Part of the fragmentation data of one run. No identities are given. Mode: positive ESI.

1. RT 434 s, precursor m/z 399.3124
m_z = [105.1110, 123.0419, 125.0034, 163.0195, 206.0730, 211.0307, 223.1132, 281.1740, 299.1874, 300.9214, 311.2940, 318.2144, 319.1964, 331.2141, 332.2543, 357.8686, 363.0537, 399.3116];
rel_int = [52, 48, 50, 47, 53, 52, 48, 47, 74, 46, 53, 61, 72, 69, 48, 44, 71, 999];

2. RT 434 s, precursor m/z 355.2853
m_z = [118.9722, 152.9536, 180.0845, 200.9287, 233.1556, 235.8834, 245.2078, 254.8909, 263.9234, 266.8998, 281.9287, 287.8846, 292.9312, 298.9018, 306.9446, 324.9022, 338.8968, 355.2844];
rel_int = [210, 221, 252, 221, 225, 206, 221, 175, 263, 236, 229, 202, 233, 221, 179, 187, 202, 999];

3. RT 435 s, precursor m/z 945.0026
m_z = [117.0911, 257.0306, 260.0290, 501.2412, 583.2717, 605.2483, 721.2752, 777.6671, 784.6757, 834.3062, 838.5540, 850.3403, 872.6541, 899.4420, 941.5613, 941.9827, 942.6487, 945.0162];
rel_int = [573, 427, 487, 390, 487, 402, 731, 621, 585, 536, 548, 414, 524, 512, 402, 500, 999, 670];

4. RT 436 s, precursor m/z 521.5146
m_z = [209.0146, 246.1124, 339.2953, 341.2309, 358.9321, 379.2675, 393.2778, 435.1794, 439.2361, 442.4961, 445.2467, 450.4143, 450.5031, 459.7844, 468.2297, 482.4746, 499.5095, 519.3676];
rel_int = [717, 626, 979, 605, 797, 605, 767, 585, 999, 706, 605, 646, 777, 565, 616, 787, 616, 585];

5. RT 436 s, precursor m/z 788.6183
m_z = [107.9683, 125.0046, 184.0752, 186.0884, 200.9569, 267.2771, 504.3427, 559.8635, 605.5593, 606.5643, 606.5974, 609.1127, 642.7538, 652.0865, 682.2753, 785.2780, 786.6054, 788.6083];
rel_int = [55, 51, 999, 71, 49, 114, 48, 51, 149, 51, 52, 50, 61, 55, 49, 53, 54, 71];

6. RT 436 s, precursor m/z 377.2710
m_z = [110.1026, 133.1055, 137.1330, 141.9808, 195.1120, 249.0215, 256.8821, 258.0398, 258.8905, 274.9004, 276.8994, 278.8860, 281.1806, 282.8517, 293.1833, 294.9050, 312.9157, 345.8788];
rel_int = [240, 266, 270, 227, 284, 284, 236, 218, 244, 244, 253, 240, 218, 257, 319, 393, 999, 249];

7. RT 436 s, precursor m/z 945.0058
m_z = [104.1054, 161.0930, 293.1287, 367.1569, 540.9034, 710.5189, 722.7458, 742.5476, 782.8649, 811.6180, 815.1201, 840.7108, 846.6243, 846.6649, 855.0186, 873.3185, 898.5886, 942.6425];
rel_int = [766, 766, 766, 999, 633, 616, 716, 600, 633, 616, 732, 633, 649, 583, 732, 999, 849, 616];

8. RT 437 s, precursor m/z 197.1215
m_z = [98.9758, 122.9492, 124.1083, 130.9991, 131.9484, 134.9496, 137.9476, 138.9525, 139.9568, 140.9642, 149.0194, 156.9654, 158.9704, 163.9625, 168.9670, 174.9764, 176.9761, 194.9064];
rel_int = [185, 132, 138, 126, 168, 244, 227, 407, 182, 283, 185, 519, 267, 157, 177, 999, 157, 180];

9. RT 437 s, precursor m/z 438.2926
m_z = [198.9700, 224.9302, 263.2416, 265.2701, 266.1266, 305.1794, 319.1984, 321.2128, 325.8679, 337.2103, 338.2186, 357.8741, 365.8577, 371.2295, 390.8566, 392.8714, 405.2073, 438.2875];
rel_int = [367, 309, 348, 374, 309, 316, 606, 316, 316, 716, 316, 335, 354, 425, 606, 348, 425, 999];

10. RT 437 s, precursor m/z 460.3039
m_z = [125.1347, 134.9903, 137.0957, 174.1431, 258.0526, 320.1201, 326.3135, 351.1770, 355.2353, 359.8791, 370.8844, 375.8760, 412.7739, 418.8817, 429.2627, 431.8602, 458.4233, 460.3066];
rel_int = [213, 249, 200, 354, 210, 193, 210, 213, 193, 242, 190, 187, 200, 193, 249, 203, 426, 999];

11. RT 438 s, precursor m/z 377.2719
m_z = [162.9473, 179.9723, 208.9283, 244.9305, 249.1597, 257.8896, 274.8955, 276.8900, 277.9026, 289.8939, 290.9215, 293.9117, 295.9055, 311.8736, 312.9119, 329.9149, 330.9193, 331.2195];
rel_int = [378, 507, 407, 414, 478, 421, 407, 735, 400, 378, 392, 435, 407, 450, 999, 400, 385, 378];

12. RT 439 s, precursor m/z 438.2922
m_z = [118.0362, 145.0612, 195.0953, 255.0307, 306.8644, 313.2089, 325.2216, 333.3907, 335.1482, 337.2046, 339.2213, 344.2079, 360.8841, 386.8826, 387.2468, 392.7846, 406.8194, 438.2957];
rel_int = [265, 265, 317, 260, 317, 359, 390, 260, 307, 583, 260, 380, 297, 323, 286, 406, 395, 999];

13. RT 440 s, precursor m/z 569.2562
m_z = [133.1055, 177.1189, 226.9585, 285.1357, 290.9589, 410.8555, 438.2404, 450.4017, 460.8263, 466.8441, 467.7561, 476.8214, 485.1756, 486.3029, 509.9495, 511.2177, 526.3347, 569.2572];
rel_int = [115, 158, 134, 117, 124, 166, 139, 124, 117, 124, 146, 119, 139, 161, 117, 136, 115, 999];

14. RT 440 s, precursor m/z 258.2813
m_z = [136.0886, 152.9585, 162.9930, 168.9256, 198.9185, 216.9267, 217.9765, 218.9388, 230.9304, 234.8605, 234.9425, 235.9476, 236.9486, 240.9383, 248.9524, 251.9445, 252.9476, 254.9576];
rel_int = [431, 479, 349, 417, 397, 725, 404, 595, 671, 397, 356, 349, 999, 506, 370, 417, 540, 349];

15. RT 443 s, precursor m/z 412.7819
m_z = [216.9962, 293.0640, 312.8831, 319.2027, 321.2051, 337.2087, 339.2219, 345.2100, 358.2462, 359.2413, 370.8893, 371.0147, 371.8834, 372.2731, 372.7649, 378.8607, 381.2845, 389.8969];
rel_int = [422, 415, 422, 474, 545, 999, 843, 480, 422, 422, 454, 428, 772, 428, 448, 460, 863, 642];

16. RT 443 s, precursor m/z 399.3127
m_z = [129.9920, 180.9542, 184.0791, 188.9237, 198.9700, 240.0464, 274.8592, 295.1900, 313.2092, 317.2246, 320.1949, 322.9000, 331.2185, 342.0512, 349.2292, 368.8902, 380.3768, 399.3167];
rel_int = [335, 473, 565, 342, 348, 375, 480, 381, 999, 401, 460, 335, 690, 381, 394, 408, 361, 795];

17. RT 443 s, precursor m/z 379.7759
m_z = [181.0258, 206.0387, 216.9317, 252.0993, 254.1352, 276.8914, 293.1730, 294.8964, 313.9261, 327.8829, 328.8963, 329.8860, 331.2225, 332.9185, 338.2252, 349.2143, 361.3758, 369.7737];
rel_int = [488, 456, 448, 637, 456, 779, 464, 472, 496, 527, 472, 590, 999, 472, 543, 480, 566, 503];

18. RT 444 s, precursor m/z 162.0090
m_z = [97.9568, 97.9946, 101.9520, 107.0542, 116.9318, 119.9663, 121.0937, 124.0174, 131.0652, 133.9813, 134.1015, 138.9639, 142.9833, 145.0708, 146.0852, 148.1115, 156.9720, 158.9706];
rel_int = [393, 452, 452, 444, 470, 461, 512, 418, 410, 478, 376, 384, 546, 572, 999, 452, 811, 487];

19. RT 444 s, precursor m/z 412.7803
m_z = [125.0012, 132.0353, 189.0140, 252.1467, 270.1317, 271.1368, 303.1869, 319.1922, 337.2146, 339.2208, 357.2368, 359.2527, 379.7948, 380.7698, 385.2832, 387.1920, 388.8934, 401.8012];
rel_int = [643, 615, 653, 653, 615, 692, 615, 951, 922, 932, 999, 663, 624, 672, 788, 643, 864, 663];

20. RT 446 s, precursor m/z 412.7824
m_z = [124.9967, 162.9498, 217.0607, 220.9365, 224.1072, 235.1412, 285.1777, 301.1494, 313.2079, 319.2046, 321.2140, 331.2180, 334.8640, 337.2046, 338.2120, 339.2206, 355.2160, 366.9167];
rel_int = [607, 535, 535, 511, 647, 535, 615, 575, 999, 767, 791, 879, 591, 847, 759, 543, 679, 543];

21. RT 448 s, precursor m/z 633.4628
m_z = [158.9686, 222.8903, 251.1112, 262.9221, 303.1420, 386.8592, 391.3345, 436.8375, 464.3619, 516.7855, 524.8564, 561.3431, 562.8105, 593.7775, 603.3061, 629.4424, 631.6514, 633.4612];
rel_int = [65, 60, 65, 65, 93, 123, 62, 63, 73, 60, 62, 77, 57, 59, 75, 56, 56, 999];

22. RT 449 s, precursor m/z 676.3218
m_z = [104.1095, 134.0462, 177.1136, 184.0817, 200.9625, 215.1444, 262.2577, 383.7807, 412.7941, 507.8035, 512.8073, 523.2845, 552.0223, 557.6713, 563.5237, 602.3923, 608.7885, 676.3179];
rel_int = [223, 211, 223, 455, 169, 198, 211, 219, 228, 245, 173, 211, 245, 198, 194, 181, 181, 999];

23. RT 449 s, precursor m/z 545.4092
m_z = [181.0874, 183.1097, 313.2114, 314.1130, 325.0349, 331.2162, 353.2612, 360.3701, 375.0778, 378.2837, 428.8587, 434.9987, 442.4919, 454.8277, 483.8220, 509.0107, 543.4057, 545.4085];
rel_int = [31, 24, 44, 25, 22, 21, 24, 21, 24, 27, 23, 25, 27, 21, 24, 25, 22, 999];

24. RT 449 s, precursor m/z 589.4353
m_z = [213.0100, 233.1556, 263.0899, 263.1222, 287.9217, 363.2281, 368.0841, 390.7638, 390.8779, 416.8150, 421.2271, 425.0794, 425.3298, 437.1245, 438.8364, 473.3035, 500.1991, 589.4363];
rel_int = [44, 55, 62, 50, 49, 53, 67, 45, 49, 82, 64, 55, 49, 44, 50, 55, 44, 999];

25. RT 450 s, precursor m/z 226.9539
m_z = [98.9792, 100.9907, 101.9561, 108.9965, 112.9927, 116.9339, 118.9830, 131.0026, 149.0116, 153.0102, 168.9385, 172.0308, 174.9352, 178.9831, 193.9585];
rel_int = [650, 266, 284, 301, 177, 420, 77, 999, 290, 272, 248, 225, 213, 307, 331];

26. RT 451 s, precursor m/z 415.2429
m_z = [112.9876, 149.0134, 222.9200, 235.1320, 263.9008, 295.2022, 312.9008, 313.2104, 314.2200, 321.2202, 323.2379, 331.2157, 332.1708, 332.2180, 335.2556, 337.2151, 339.2241, 361.2093];
rel_int = [251, 288, 254, 264, 223, 436, 244, 999, 299, 374, 343, 659, 237, 244, 209, 419, 611, 367];

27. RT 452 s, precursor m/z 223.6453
m_z = [95.0865, 101.9520, 116.9770, 131.0025, 134.9441, 135.9423, 137.9648, 140.9595, 142.0187, 146.9176, 149.0142, 150.0898, 152.9516, 155.9787, 158.9720, 165.1661, 176.9793, 199.9947];
rel_int = [435, 480, 383, 999, 791, 389, 383, 700, 389, 363, 584, 409, 415, 629, 616, 409, 623, 785];

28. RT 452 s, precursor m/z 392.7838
m_z = [137.0211, 262.1965, 267.1722, 296.2137, 302.8891, 311.9299, 312.8585, 312.9165, 313.2140, 314.2223, 321.2145, 339.2186, 350.9943, 363.2509, 368.8902, 372.7687, 380.2837, 385.7873];
rel_int = [422, 563, 457, 464, 478, 457, 457, 471, 570, 415, 668, 999, 443, 429, 900, 457, 464, 464];

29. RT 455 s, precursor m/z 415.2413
m_z = [112.9909, 159.0283, 163.0159, 240.1049, 259.0638, 295.1982, 296.2015, 296.2617, 313.2079, 314.2101, 315.2144, 319.1944, 321.2125, 331.2205, 332.2232, 337.2123, 343.1980, 413.3273];
rel_int = [152, 61, 63, 70, 64, 522, 83, 69, 580, 177, 82, 99, 101, 687, 217, 82, 68, 999];

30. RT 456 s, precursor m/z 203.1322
m_z = [95.0885, 98.9788, 100.9937, 109.1046, 112.9916, 115.0947, 122.0351, 122.0923, 125.9799, 131.0042, 134.9949, 142.9579, 143.9917, 149.0130, 157.9785, 163.0337, 188.1285, 200.7933];
rel_int = [131, 191, 185, 165, 521, 63, 57, 208, 154, 999, 140, 205, 131, 487, 145, 159, 134, 85];

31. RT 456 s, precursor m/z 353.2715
m_z = [91.0528, 102.9673, 113.0287, 131.0026, 134.9976, 191.0276, 218.8971, 229.1073, 239.1007, 262.0515, 294.8998, 295.1970, 296.1970, 314.2104, 317.2162, 331.2192, 332.2231, 349.2255];
rel_int = [310, 258, 282, 955, 354, 262, 270, 242, 326, 290, 258, 709, 359, 471, 262, 999, 556, 395];

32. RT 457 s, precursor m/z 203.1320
m_z = [95.0885, 98.9786, 100.9937, 101.9540, 105.0702, 109.1004, 110.9772, 112.9937, 116.9963, 123.0132, 131.0026, 143.9989, 146.1058, 149.0150, 155.9737, 162.0112, 167.0255, 178.9991];
rel_int = [185, 218, 148, 228, 231, 218, 389, 481, 211, 181, 999, 152, 257, 237, 181, 181, 399, 228];

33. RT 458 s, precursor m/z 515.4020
m_z = [109.1025, 168.1143, 231.1514, 240.1543, 314.7058, 322.2316, 350.2603, 350.7654, 351.2650, 355.2503, 359.2640, 387.2481, 406.2656, 407.8074, 409.2556, 499.2123, 501.1922, 513.3486];
rel_int = [74, 89, 116, 69, 65, 72, 999, 276, 191, 65, 123, 91, 64, 76, 63, 64, 73, 72];

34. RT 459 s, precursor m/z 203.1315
m_z = [97.9745, 98.9767, 100.9917, 110.9763, 112.9914, 119.0221, 123.1258, 124.9923, 135.1152, 142.9547, 145.0995, 157.0393, 159.9759, 165.0269, 181.0124, 181.0526, 187.0463, 193.0216];
rel_int = [406, 567, 440, 440, 999, 483, 787, 356, 466, 356, 533, 508, 415, 466, 517, 576, 440, 364];

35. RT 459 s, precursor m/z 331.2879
m_z = [91.0546, 97.1048, 106.0727, 109.1009, 119.0876, 131.0849, 139.1094, 144.0944, 145.0995, 154.0558, 159.1187, 161.0980, 201.1654, 203.9188, 205.1398, 233.0827, 242.9350, 290.9044];
rel_int = [917, 590, 545, 618, 563, 999, 518, 545, 590, 654, 663, 527, 536, 590, 627, 608, 736, 599];

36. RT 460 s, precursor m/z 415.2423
m_z = [104.1054, 111.0842, 162.9905, 241.9836, 279.8873, 295.1974, 307.2097, 313.2094, 314.2091, 331.2200, 337.2076, 339.2217, 342.8983, 343.2130, 349.2252, 388.2226, 392.8675, 413.3245];
rel_int = [169, 166, 191, 228, 189, 400, 177, 732, 461, 999, 338, 234, 363, 205, 208, 189, 177, 476];

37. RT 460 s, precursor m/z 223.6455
m_z = [97.9982, 101.9487, 103.0259, 131.0047, 132.0079, 140.9606, 147.9543, 149.0137, 157.0194, 158.9710, 177.9569, 180.9527, 182.0886, 183.0989, 184.9672, 199.0711, 212.9228, 216.9698];
rel_int = [328, 333, 416, 999, 366, 372, 427, 616, 383, 355, 305, 311, 311, 311, 339, 300, 350, 350];

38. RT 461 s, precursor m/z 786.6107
m_z = [146.9802, 184.0753, 185.0808, 208.0002, 350.2751, 353.2752, 391.2046, 446.3308, 446.9070, 460.8818, 539.9919, 578.0970, 603.5507, 605.2385, 605.5508, 606.5499, 671.2270, 786.6052];
rel_int = [73, 999, 177, 45, 42, 44, 51, 42, 42, 45, 45, 44, 117, 47, 99, 60, 52, 97];

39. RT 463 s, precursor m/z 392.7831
m_z = [95.0865, 149.0257, 181.0365, 200.1536, 232.9399, 295.2074, 303.1905, 313.2071, 321.2121, 326.0619, 331.2188, 339.2235, 343.2092, 344.2010, 347.1903, 361.2433, 364.2568, 372.7841];
rel_int = [304, 766, 350, 299, 314, 320, 375, 446, 710, 299, 538, 664, 370, 999, 335, 304, 350, 304];

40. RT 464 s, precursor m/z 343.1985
m_z = [105.0093, 110.9820, 115.0050, 121.0937, 138.0341, 147.0503, 150.9811, 205.0201, 207.1028, 211.0943, 223.0270, 232.0811, 241.1083, 244.9087, 246.9874, 247.1063, 263.0989, 343.2009];
rel_int = [153, 131, 133, 162, 136, 143, 158, 136, 153, 143, 155, 143, 141, 131, 133, 155, 194, 999];

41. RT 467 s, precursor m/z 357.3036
m_z = [95.0885, 98.1046, 130.9991, 135.1106, 191.0194, 195.1704, 213.9143, 222.9081, 243.1397, 260.8608, 270.9337, 272.8830, 303.1870, 319.1969, 323.2219, 337.2106, 348.8537, 355.2278];
rel_int = [247, 227, 247, 215, 219, 251, 211, 243, 231, 215, 215, 235, 231, 756, 302, 999, 203, 370];

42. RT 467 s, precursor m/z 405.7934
m_z = [116.0832, 184.0758, 263.2126, 294.3260, 317.2128, 319.1983, 320.1953, 320.2305, 321.2070, 322.2177, 337.2106, 337.2684, 338.2087, 339.2252, 355.2208, 356.2278, 376.2658, 385.3848];
rel_int = [75, 91, 86, 81, 78, 451, 135, 86, 158, 81, 999, 131, 284, 228, 149, 113, 90, 109];

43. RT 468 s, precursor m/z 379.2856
m_z = [98.9837, 104.1156, 125.0012, 155.0083, 171.0351, 206.1158, 227.0964, 247.1282, 293.0742, 294.9126, 299.1977, 303.1939, 319.1310, 319.1943, 325.2180, 337.2117, 338.2149, 359.2112];
rel_int = [267, 310, 257, 281, 286, 364, 271, 330, 257, 315, 306, 335, 325, 868, 281, 999, 504, 262];

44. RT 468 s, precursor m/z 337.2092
m_z = [121.1003, 132.9677, 170.9935, 171.0299, 176.9600, 178.0339, 187.0110, 190.9204, 232.9338, 241.0650, 242.9381, 276.8954, 294.8964, 299.1874, 300.9422, 309.0963, 320.2000, 337.2094];
rel_int = [224, 186, 203, 190, 180, 166, 169, 264, 183, 193, 264, 163, 224, 166, 166, 217, 193, 999];

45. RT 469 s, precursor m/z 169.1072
m_z = [84.9616, 95.0846, 109.0713, 110.9751, 116.9361, 134.9452];
rel_int = [407, 583, 592, 999, 380, 504];

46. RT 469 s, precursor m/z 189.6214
m_z = [88.9608, 91.0585, 100.9897, 106.9019, 110.9751, 134.1004, 134.1177, 134.9394, 140.0311, 143.0714, 148.8562, 149.1182, 165.0551];
rel_int = [414, 528, 406, 422, 398, 447, 439, 341, 333, 97, 203, 999, 162];

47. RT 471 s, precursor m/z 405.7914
m_z = [104.1054, 165.0421, 180.9589, 184.0730, 196.1642, 264.2708, 274.1634, 305.2177, 313.1948, 317.1821, 319.1996, 321.2121, 334.8932, 339.2238, 340.2339, 358.2487, 378.2643, 405.7924];
rel_int = [265, 220, 224, 657, 257, 326, 257, 294, 273, 228, 249, 644, 224, 999, 220, 351, 241, 241];

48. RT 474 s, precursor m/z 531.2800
m_z = [91.0547, 102.0264, 119.0867, 133.0674, 134.0716, 136.0653, 205.0429, 224.9870, 263.1310, 295.1973, 313.2183, 316.8738, 321.2178, 341.2419, 346.2269, 396.8300, 437.1911, 464.3533];
rel_int = [103, 153, 999, 296, 117, 113, 103, 103, 300, 107, 121, 107, 107, 107, 109, 123, 107, 111];

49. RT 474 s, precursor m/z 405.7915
m_z = [104.1115, 124.9989, 135.0042, 184.0746, 259.1472, 262.1836, 284.6956, 310.9149, 319.2021, 321.2145, 329.2285, 333.2490, 338.2103, 338.8784, 339.2225, 357.2359, 362.9779, 398.2943];
rel_int = [170, 226, 155, 999, 158, 190, 158, 152, 214, 616, 190, 155, 161, 187, 785, 184, 172, 152];

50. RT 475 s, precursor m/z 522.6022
m_z = [153.0570, 179.0710, 184.0832, 203.1351, 235.9873, 270.3157, 339.9784, 341.3155, 347.9138, 352.2819, 366.8671, 386.8435, 441.6551, 443.8242, 447.3068, 455.3309, 457.9853, 522.6055];
rel_int = [85, 80, 90, 91, 90, 81, 88, 77, 77, 70, 84, 84, 91, 83, 77, 121, 92, 999];

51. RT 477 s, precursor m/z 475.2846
m_z = [134.9831, 137.1307, 209.0136, 212.9461, 217.1633, 264.2759, 265.2539, 274.9020, 311.8315, 313.2917, 338.0766, 341.3092, 342.3200, 345.2166, 372.2233, 418.8369, 461.2469, 475.2833];
rel_int = [999, 236, 319, 319, 232, 285, 251, 232, 251, 270, 357, 753, 497, 391, 241, 328, 232, 835];

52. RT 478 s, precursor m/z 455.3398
m_z = [95.0865, 111.1178, 113.0054, 125.0078, 159.0484, 223.9642, 230.9324, 247.0844, 273.1658, 284.8602, 292.1346, 337.2062, 339.2193, 341.3075, 356.8951, 364.8762, 386.8592, 455.3414];
rel_int = [467, 475, 508, 459, 532, 451, 612, 451, 451, 459, 451, 467, 540, 644, 451, 467, 500, 999];

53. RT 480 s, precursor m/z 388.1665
m_z = [109.1004, 147.0986, 147.1180, 149.0240, 161.1283, 235.0710, 254.8909, 313.2001, 329.2393, 345.2119, 346.2224, 351.3561, 356.1395, 363.2197, 366.1584, 370.8768, 372.1465, 386.2722];
rel_int = [200, 239, 452, 350, 181, 204, 229, 172, 213, 999, 191, 207, 207, 519, 226, 200, 200, 191];

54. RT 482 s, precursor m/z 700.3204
m_z = [133.1009, 151.1523, 184.0772, 226.9525, 326.2776, 339.2932, 364.2644, 478.3350, 487.7215, 498.2603, 538.8087, 553.2715, 582.2580, 599.6990, 641.4225, 659.2971, 660.2990, 661.3023];
rel_int = [66, 69, 213, 61, 52, 65, 81, 52, 62, 59, 59, 57, 64, 58, 67, 999, 561, 145];

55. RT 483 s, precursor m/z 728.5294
m_z = [146.9835, 184.0764, 307.2958, 337.2765, 338.2801, 339.2923, 392.3087, 523.4748, 524.4810, 545.4543, 546.4661, 557.7559, 589.5708, 659.2854, 669.4492, 670.4568, 671.4951, 728.5319];
rel_int = [739, 438, 224, 999, 253, 506, 164, 253, 244, 267, 219, 178, 176, 317, 709, 488, 169, 737];

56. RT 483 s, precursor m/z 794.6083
m_z = [184.0749, 185.0743, 264.2468, 423.2636, 450.2982, 451.3060, 526.3301, 605.5618, 606.5581, 607.5626, 651.5479, 728.5242, 735.5377, 736.5295, 736.5695, 737.5512, 792.5019, 794.6064];
rel_int = [999, 98, 84, 84, 111, 120, 91, 192, 90, 93, 110, 180, 350, 162, 117, 85, 97, 472];

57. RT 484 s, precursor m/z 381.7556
m_z = [104.1095, 158.9656, 217.1633, 295.8747, 296.1966, 300.9214, 303.1931, 313.2088, 314.2117, 314.8965, 324.1923, 327.9478, 331.2284, 333.0601, 334.8640, 337.1551, 337.2083, 343.0052];
rel_int = [576, 623, 635, 646, 658, 623, 599, 999, 658, 611, 623, 917, 740, 835, 670, 823, 599, 694];

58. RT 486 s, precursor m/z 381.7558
m_z = [107.9693, 157.0169, 161.1334, 175.1459, 192.9580, 207.1371, 216.0561, 226.9195, 264.9040, 285.1861, 286.8859, 295.1931, 308.9003, 308.9248, 313.2177, 331.2202, 345.2129, 354.2344];
rel_int = [504, 426, 460, 556, 391, 434, 452, 460, 513, 417, 417, 730, 530, 513, 434, 999, 391, 391];

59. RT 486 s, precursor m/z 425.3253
m_z = [99.0432, 145.0995, 180.9526, 186.9266, 198.9756, 254.1194, 258.0526, 262.2642, 273.0507, 321.2128, 323.1826, 329.1210, 337.2099, 339.2152, 351.8449, 376.8683, 380.3768, 395.2933];
rel_int = [450, 459, 876, 573, 500, 540, 450, 483, 467, 917, 516, 459, 999, 975, 500, 598, 508, 475];

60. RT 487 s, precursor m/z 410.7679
m_z = [191.0414, 230.9365, 250.1825, 295.1937, 313.2084, 321.2156, 322.2423, 329.2068, 331.2194, 339.2249, 343.1974, 343.8793, 344.1922, 347.1919, 354.2831, 356.8763, 361.2091, 361.2358];
rel_int = [288, 344, 520, 428, 497, 655, 386, 297, 525, 771, 999, 339, 864, 335, 330, 293, 367, 283];

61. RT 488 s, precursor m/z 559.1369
m_z = [181.1169, 204.1604, 219.9083, 226.0659, 240.9229, 288.1582, 288.9222, 295.1973, 300.8973, 301.2141, 356.2074, 380.8816, 418.8287, 431.3558, 462.3570, 492.3827, 536.4276, 559.1374];
rel_int = [235, 382, 220, 220, 274, 250, 240, 323, 250, 450, 318, 230, 245, 245, 323, 240, 274, 999];

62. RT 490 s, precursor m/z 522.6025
m_z = [152.1400, 267.1653, 267.3259, 283.1162, 285.1774, 289.1692, 301.1183, 303.1891, 313.2079, 321.2148, 331.2217, 339.2254, 450.2979, 451.3092, 478.3336, 479.3395, 498.4869, 522.6031];
rel_int = [33, 45, 33, 33, 66, 40, 34, 41, 32, 85, 43, 33, 40, 53, 112, 43, 45, 999];

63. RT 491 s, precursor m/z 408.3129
m_z = [136.9334, 142.0282, 143.0380, 184.0749, 231.9477, 243.1304, 264.1142, 271.1401, 295.1152, 297.2216, 313.2098, 318.8644, 332.8531, 333.2578, 341.2714, 343.1986, 344.1899, 361.1996];
rel_int = [586, 420, 480, 986, 446, 400, 400, 393, 460, 406, 799, 440, 446, 500, 466, 999, 413, 686];

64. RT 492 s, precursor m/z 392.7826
m_z = [135.1152, 159.0484, 191.0166, 267.1710, 274.1667, 277.3228, 285.1719, 293.1765, 295.1991, 303.1905, 314.2094, 321.2128, 331.2196, 332.2274, 357.2322, 358.0089, 367.2015, 382.6743];
rel_int = [392, 364, 386, 364, 359, 381, 508, 348, 977, 971, 475, 480, 712, 999, 546, 403, 420, 386];

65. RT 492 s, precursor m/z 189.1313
m_z = [103.9552, 121.0893, 134.1107, 134.9394, 143.9726, 146.9803, 149.1203, 158.9706, 161.1107];
rel_int = [326, 574, 366, 732, 89, 396, 999, 574, 524];

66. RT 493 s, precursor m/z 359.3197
m_z = [95.0858, 97.0665, 97.0996, 99.0848, 111.1157, 117.0932, 123.1184, 124.0528, 131.0060, 137.1323, 139.1423, 151.1489, 170.1098, 230.0632, 247.1250, 257.2476, 295.2075, 331.2204];
rel_int = [944, 536, 645, 718, 463, 581, 926, 500, 999, 908, 572, 536, 618, 490, 445, 581, 545, 472];

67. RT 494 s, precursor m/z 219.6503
m_z = [95.0853, 96.0886, 98.9753, 100.9907, 112.9919, 115.0242, 116.9813, 131.0042, 135.9539, 138.8912, 149.0153, 149.0359, 151.1083, 162.1176, 167.0254, 176.1508, 201.9286, 203.1408];
rel_int = [90, 106, 290, 76, 390, 105, 81, 999, 74, 80, 313, 106, 94, 92, 326, 90, 73, 85];

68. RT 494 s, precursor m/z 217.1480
m_z = [98.9748, 100.9937, 109.1066, 112.9912, 113.0774, 113.9914, 122.0989, 123.1170, 131.0011, 133.1399, 149.0116, 149.1404, 161.0980, 198.9419, 201.1347, 202.9196];
rel_int = [733, 154, 283, 356, 86, 261, 184, 146, 999, 43, 575, 103, 232, 214, 137, 214];

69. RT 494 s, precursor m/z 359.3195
m_z = [95.0871, 97.1011, 109.1019, 110.1047, 111.1136, 112.9970, 113.1303, 123.1179, 125.0991, 137.1383, 168.0885, 177.1613, 199.0627, 207.2116, 259.0991, 323.2321, 339.2266, 341.2384];
rel_int = [496, 200, 999, 216, 210, 222, 280, 278, 188, 213, 207, 210, 191, 225, 237, 228, 194, 592];

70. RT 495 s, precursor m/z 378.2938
m_z = [112.0286, 112.1207, 121.0322, 131.0036, 149.0142, 223.0527, 224.0506, 226.0457, 245.1611, 247.1574, 268.2737, 294.8998, 313.2052, 323.2273, 341.2400, 341.3084, 359.2492, 378.2935];
rel_int = [999, 79, 82, 179, 92, 580, 80, 63, 650, 63, 61, 63, 111, 107, 147, 99, 175, 101];

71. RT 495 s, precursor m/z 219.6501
m_z = [95.0826, 95.0962, 96.0906, 109.1004, 112.9930, 121.1003, 131.0018, 132.0056, 149.0118, 157.0194, 161.9555, 167.0262, 170.1150, 174.0650, 177.1454, 181.0633, 198.9616, 204.0666];
rel_int = [289, 270, 280, 252, 458, 252, 999, 412, 637, 238, 243, 225, 302, 298, 257, 325, 293, 261];

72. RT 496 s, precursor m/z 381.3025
m_z = [98.9758, 103.0227, 112.0283, 172.9587, 223.0508, 224.9034, 245.1081, 283.1598, 322.2101, 323.2282, 331.2367, 335.0935, 339.2249, 340.2254, 341.2368, 342.2420, 357.2296, 359.2495];
rel_int = [235, 220, 528, 186, 202, 229, 208, 205, 195, 678, 192, 195, 675, 189, 748, 293, 260, 999];

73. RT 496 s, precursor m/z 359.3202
m_z = [93.0693, 95.0967, 100.9917, 103.0845, 109.0987, 110.1026, 131.1085, 137.1377, 149.0116, 185.0728, 195.9051, 223.0954, 225.1153, 255.1257, 283.1564, 321.2166, 339.2243, 341.2383];
rel_int = [544, 282, 299, 303, 287, 405, 250, 495, 274, 242, 237, 254, 250, 274, 229, 242, 761, 999];

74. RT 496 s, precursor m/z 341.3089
m_z = [95.0885, 121.1025, 131.0014, 135.1245, 148.0148, 189.0468, 200.9117, 230.9969, 234.8971, 241.1164, 245.1081, 246.9155, 258.1165, 260.1413, 269.1447, 321.2163, 322.2173, 339.2273];
rel_int = [267, 133, 175, 193, 166, 184, 231, 178, 199, 142, 160, 157, 145, 148, 202, 688, 175, 999];

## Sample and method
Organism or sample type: Homo sapiens
Instrument: maXis
Extract: ethyl acetate then methanol
Clinical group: cystic fibrosis
Method: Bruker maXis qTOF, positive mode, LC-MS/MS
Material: sputum
Study: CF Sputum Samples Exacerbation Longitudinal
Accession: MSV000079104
